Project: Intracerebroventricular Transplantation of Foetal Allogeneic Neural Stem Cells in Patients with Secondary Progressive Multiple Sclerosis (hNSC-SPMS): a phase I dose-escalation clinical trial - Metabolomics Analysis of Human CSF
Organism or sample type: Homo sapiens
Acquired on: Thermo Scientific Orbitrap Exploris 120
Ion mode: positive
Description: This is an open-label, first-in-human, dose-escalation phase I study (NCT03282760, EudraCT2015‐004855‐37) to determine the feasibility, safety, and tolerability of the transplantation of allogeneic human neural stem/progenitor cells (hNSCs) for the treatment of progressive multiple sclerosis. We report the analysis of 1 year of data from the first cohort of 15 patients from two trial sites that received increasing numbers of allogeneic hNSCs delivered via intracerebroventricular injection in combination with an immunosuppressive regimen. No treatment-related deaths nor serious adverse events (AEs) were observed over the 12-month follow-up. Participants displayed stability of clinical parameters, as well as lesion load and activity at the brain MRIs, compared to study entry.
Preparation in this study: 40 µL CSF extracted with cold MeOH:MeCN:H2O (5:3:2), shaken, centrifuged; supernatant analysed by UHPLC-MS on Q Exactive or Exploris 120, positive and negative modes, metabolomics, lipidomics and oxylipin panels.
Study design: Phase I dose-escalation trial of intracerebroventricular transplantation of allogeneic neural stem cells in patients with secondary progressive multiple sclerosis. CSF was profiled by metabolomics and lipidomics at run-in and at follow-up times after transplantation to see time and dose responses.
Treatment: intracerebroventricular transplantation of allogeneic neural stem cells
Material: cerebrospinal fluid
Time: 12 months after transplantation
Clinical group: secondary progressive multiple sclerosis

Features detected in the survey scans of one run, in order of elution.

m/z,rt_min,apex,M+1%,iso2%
110.071,2.11,7.1e4,-,-
393.832,2.11,5.9e4,-,-
163.075,2.11,4.4e4,-,-
808.109,2.11,4.3e4,-,-
783.069,2.11,1.0e5,-,-
155.107,2.11,8.6e4,-,-
411.272,2.11,7.9e4,-,-
374.327,2.11,1.7e5,-,-
152.071,2.11,1.2e5,-,-
211.169,2.11,1.1e5,-,-
193.159,2.11,7.9e4,-,-
798.597,2.11,6.0e4,-,-
167.107,2.12,9.5e4,-,-
747.610,2.12,9.2e4,-,-
304.894,2.12,7.3e5,-,-
812.617,2.12,6.1e5,48,15
430.914,2.12,5.8e5,-,-
270.978,2.12,5.4e5,-,-
766.573,2.12,2.6e5,34,-
440.869,2.12,2.2e5,-,-
734.570,2.12,1.5e5,59,-
191.164,2.12,1.3e5,-,-
420.885,2.12,1.3e5,-,-
377.023,2.12,1.1e5,-,-
774.601,2.12,9.7e4,53,-
294.866,2.12,9.6e4,-,-
474.940,2.12,8.9e4,-,-
816.588,2.12,8.6e4,-,-
139.112,2.12,8.2e4,-,-
815.692,2.12,7.2e4,-,-
781.620,2.12,7.2e4,-,-
840.526,2.12,6.0e4,-,-
821.651,2.12,5.4e4,-,-
876.571,2.13,7.7e5,51,15
263.056,2.13,7.4e5,-,-
207.032,2.13,7.3e5,-,-
159.969,2.13,7.3e5,-,-
216.923,2.13,6.7e5,-,-
294.939,2.13,6.1e5,-,-
225.043,2.13,5.4e5,-,-
834.599,2.13,5.4e5,48,13
180.990,2.13,3.7e5,-,-
80.948,2.13,3.5e5,-,-
813.685,2.13,3.5e5,-,-
833.651,2.13,3.1e5,56,-
498.901,2.13,2.6e5,-,-
835.668,2.13,2.4e5,55,-
372.882,2.13,2.3e5,-,-
218.920,2.13,2.2e5,-,-
796.622,2.13,2.2e5,50,-
807.636,2.13,2.2e5,27,-
918.543,2.13,2.1e5,-,-
744.591,2.13,2.1e5,49,-
792.588,2.13,2.0e5,54,-
818.604,2.13,1.9e5,56,22
944.558,2.13,1.8e5,34,-
181.988,2.13,1.8e5,-,-
768.589,2.13,1.7e5,57,-
249.058,2.13,1.7e5,-,-
138.995,2.13,1.7e5,-,-
756.552,2.13,1.6e5,-,-
770.607,2.13,1.5e5,-,-
139.963,2.13,1.5e5,-,-
186.981,2.13,1.5e5,-,-
265.090,2.13,1.4e5,-,-
794.607,2.13,1.4e5,53,-
325.199,2.13,1.4e5,-,-
352.898,2.13,1.3e5,-,-
566.889,2.13,1.3e5,-,-
183.986,2.13,1.2e5,-,-
266.087,2.13,1.2e5,-,-
208.032,2.13,1.1e5,-,-
809.653,2.13,1.0e5,-,-
779.605,2.13,9.0e4,-,-
902.587,2.13,8.9e4,-,-
209.946,2.13,8.2e4,-,-
200.000,2.13,7.3e4,-,-
140.996,2.13,6.4e4,-,-
488.873,2.13,6.3e4,-,-
787.666,2.13,6.1e4,-,-
425.966,2.13,5.4e4,-,-
540.890,2.13,5.2e4,-,-
866.542,2.13,4.3e4,-,-
811.669,2.13,4.8e5,-,-
785.654,2.13,2.8e5,-,-
746.607,2.13,1.8e5,-,-
272.258,2.13,1.6e5,-,-
151.123,2.13,1.5e5,-,-
298.111,2.13,1.2e5,-,-
799.669,2.13,1.0e5,-,-
201.991,2.13,1.0e5,-,-
758.571,2.13,8.0e4,51,-
822.637,2.13,7.0e4,-,-
773.625,2.13,4.8e4,-,-
806.569,2.13,4.2e4,-,-
151.112,2.14,4.0e5,-,-
375.212,2.14,3.6e5,-,-
267.196,2.14,7.3e4,-,-
801.055,2.14,5.1e4,70,-
301.075,2.14,6.3e5,-,-
241.074,2.14,3.2e5,-,-
410.260,2.14,1.4e5,-,-
277.216,2.14,9.5e4,-,-
199.181,2.14,7.8e4,-,-
151.075,2.14,6.5e4,-,-
486.112,2.14,6.1e4,-,-
404.301,2.14,5.1e4,-,-
258.279,2.15,2.7e5,25,-
777.233,2.15,2.6e5,71,-
209.154,2.15,1.9e5,-,-
406.338,2.15,1.6e5,-,-
741.196,2.15,7.1e4,-,-
112.520,2.15,5.6e4,-,-
277.179,2.15,5.1e4,-,-
305.172,2.15,4.8e4,-,-
299.104,2.15,7.7e5,-,-
781.188,2.15,3.8e5,-,-
192.138,2.15,3.3e5,-,-
415.212,2.15,3.3e5,-,-
130.533,2.15,2.2e5,-,-
783.187,2.15,1.9e5,-,-
99.014,2.15,1.8e5,-,-
398.341,2.15,1.5e5,-,-
215.164,2.15,1.4e5,-,-
150.091,2.15,1.2e5,-,-
197.154,2.15,1.1e5,-,-
407.848,2.15,7.5e4,-,-
343.286,2.16,5.3e4,-,-
489.071,2.16,5.7e5,37,22
409.256,2.16,4.9e5,-,-
431.068,2.16,2.3e5,27,21
113.071,2.16,2.2e5,-,-
211.130,2.16,1.4e5,-,-
181.122,2.16,6.9e4,-,-
125.096,2.16,6.1e4,-,-
243.196,2.16,5.7e4,-,-
776.233,2.16,3.5e5,-,-
299.183,2.16,2.7e5,20,-
165.139,2.16,1.9e5,-,-
311.185,2.17,5.4e5,-,-
704.193,2.17,1.4e5,-,-
384.325,2.17,1.2e5,51,-
709.148,2.17,9.4e4,-,-
669.156,2.17,6.9e4,53,-
283.030,2.17,5.9e4,-,-
277.201,2.17,5.2e4,-,-
329.005,2.17,7.6e5,-,-
111.117,2.17,6.7e5,-,-
173.165,2.17,5.4e5,-,-
331.002,2.17,2.2e5,-,-
397.333,2.17,1.5e5,56,-
784.582,2.17,1.4e5,107,-
90.008,2.17,1.3e5,-,-
797.591,2.17,1.2e5,92,-
406.840,2.17,9.5e4,-,-
785.147,2.17,9.4e4,61,-
398.842,2.17,9.2e4,-,-
772.078,2.17,8.8e4,-,-
183.988,2.17,7.6e4,-,-
780.192,2.17,7.4e4,-,-
359.029,2.17,7.0e4,-,-
112.528,2.17,6.8e4,-,-
391.333,2.17,6.2e4,-,-
706.191,2.17,5.6e4,-,-
821.591,2.17,5.1e4,80,-
110.522,2.18,5.2e5,-,-
109.023,2.18,3.6e5,-,-
795.575,2.18,2.8e5,72,-
809.085,2.18,1.8e5,31,-
99.014,2.18,1.6e5,-,-
393.330,2.18,1.1e5,54,-
449.079,2.18,9.0e4,-,-
339.214,2.18,8.2e4,-,-
370.309,2.18,8.0e4,-,-
68.993,2.18,6.5e4,-,-
496.340,2.18,5.8e4,-,-
400.338,2.18,4.6e4,-,-
398.241,2.18,5.5e5,-,-
209.154,2.18,4.5e5,-,-
484.116,2.18,1.0e5,-,-
229.068,2.18,8.5e4,-,-
705.194,2.18,6.3e4,-,-
421.766,2.18,6.2e4,-,-
710.149,2.18,5.4e4,-,-
119.085,2.19,7.2e5,-,-
235.130,2.19,3.5e5,-,-
614.858,2.19,1.1e5,62,-
628.368,2.19,1.1e5,-,-
495.152,2.19,9.2e4,-,-
554.273,2.19,9.1e4,-,-
213.149,2.19,7.5e4,-,-
135.079,2.19,7.1e4,-,-
295.118,2.19,7.8e5,-,-
488.301,2.19,7.0e5,31,-
299.149,2.19,5.9e5,-,-
276.096,2.19,5.4e5,41,-
357.067,2.19,5.1e5,17,-
135.081,2.19,4.8e5,-,-
867.372,2.19,4.2e5,-,-
515.137,2.19,2.1e5,-,-
